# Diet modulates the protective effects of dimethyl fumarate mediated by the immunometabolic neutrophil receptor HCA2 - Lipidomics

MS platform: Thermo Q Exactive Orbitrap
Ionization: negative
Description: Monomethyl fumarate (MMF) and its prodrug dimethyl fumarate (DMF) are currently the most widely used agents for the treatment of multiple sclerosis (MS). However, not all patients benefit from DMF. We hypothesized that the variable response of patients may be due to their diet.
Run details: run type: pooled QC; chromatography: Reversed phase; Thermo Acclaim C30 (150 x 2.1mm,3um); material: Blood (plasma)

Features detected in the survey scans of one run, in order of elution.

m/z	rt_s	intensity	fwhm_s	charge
1519.822	73	6.6e5	13	1
1343.716	73	4.9e5	13	-
1607.871	73	4.5e5	14	1
558.809	73	3.7e5	8	-
1651.899	73	3.7e5	12	1
526.853	73	3.7e5	10	-
1577.775	73	3.2e5	10	-
594.841	73	3.0e5	8	-
1665.824	73	3.0e5	12	-
1695.924	73	2.9e5	12	1
1621.798	73	2.9e5	10	-
1533.753	73	2.8e5	13	1
1490.724	73	2.2e5	8	-
1431.768	75	6.3e5	13	1
1475.795	75	6.2e5	13	1
500.851	75	6.2e5	10	-
1387.743	75	5.6e5	13	1
1563.844	75	5.3e5	14	1
568.839	75	4.8e5	8	-
1299.689	75	4.3e5	13	-
584.812	75	3.5e5	8	-
508.794	75	3.3e5	6	-
1301.693	75	3.1e5	13	-
626.798	75	2.7e5	8	-
568.748	75	2.3e5	9	-
1167.613	75	2.1e5	13	-
510.788	75	1.7e5	9	-
460.647	77	5.4e5	10	-
828.366	77	5.2e5	12	-
478.708	77	3.5e5	9	-
486.740	77	2.6e5	9	-
395.096	79	4.0e5	12	-
321.043	82	4.4e5	11	-
398.101	84	9.2e5	14	-
574.239	84	9.1e5	11	-
373.003	84	7.5e5	8	-
351.021	84	6.3e5	11	-
366.985	84	5.0e5	13	-
428.111	84	4.9e5	11	-
281.139	84	4.8e5	11	-
414.988	84	4.6e5	11	-
418.999	84	4.3e5	8	-
316.044	84	1.9e5	45	-
496.273	87	6.0e5	13	-
517.284	87	4.8e5	11	-
269.075	87	3.2e5	11	-
361.202	87	3.1e5	11	-
273.073	87	2.8e5	14	-
291.066	87	2.1e5	13	-
352.997	87	2.1e5	11	-
348.999	87	1.7e5	26	-
439.246	90	7.8e5	10	-
347.003	90	4.8e5	16	-
449.275	90	3.7e5	11	-
279.127	90	3.0e5	10	-
441.243	90	2.6e5	10	-
353.010	90	1.4e5	24	-
315.127	93	6.6e5	8	-
283.155	93	4.3e5	19	-
359.189	93	2.8e5	15	-
345.207	93	1.6e5	8	-
300.005	95	6.7e5	42	-
453.285	95	3.6e5	11	-
331.191	95	2.5e5	11	-
725.025	95	1.7e5	12	-
731.037	95	1.6e5	18	-
703.041	95	1.5e5	12	-
768.996	95	7.6e4	15	-
341.999	97	7.0e5	42	-
365.023	97	5.9e5	10	-
405.264	97	3.7e5	10	-
497.167	97	3.2e5	13	-
709.055	97	2.2e5	11	-
665.089	97	2.2e5	19	-
419.079	97	2.2e5	10	-
681.057	97	1.6e5	18	-
680.050	97	1.3e5	37	-
327.217	97	8.9e4	15	-
255.160	97	6.7e4	11	-
309.040	98	4.6e5	10	-
367.020	98	3.6e5	10	-
687.072	98	1.7e5	21	-
438.213	98	1.7e5	9	-
627.138	98	1.3e5	17	-
702.031	98	1.2e5	21	-
1016.105	98	7.4e4	14	-
637.109	98	6.2e4	10	-
395.243	101	3.7e5	10	1
293.176	101	3.0e5	15	1
501.322	101	2.1e5	12	1
431.220	101	1.8e5	10	-
309.170	101	1.3e5	9	-
544.304	101	5.3e4	21	-
491.337	103	1.8e5	13	1
311.223	103	1.8e5	27	1
761.354	103	1.4e5	11	-
604.325	103	8.7e4	9	-
1048.045	103	8.7e4	22	-
257.176	106	1.4e5	16	-
457.213	106	7.2e4	8	-
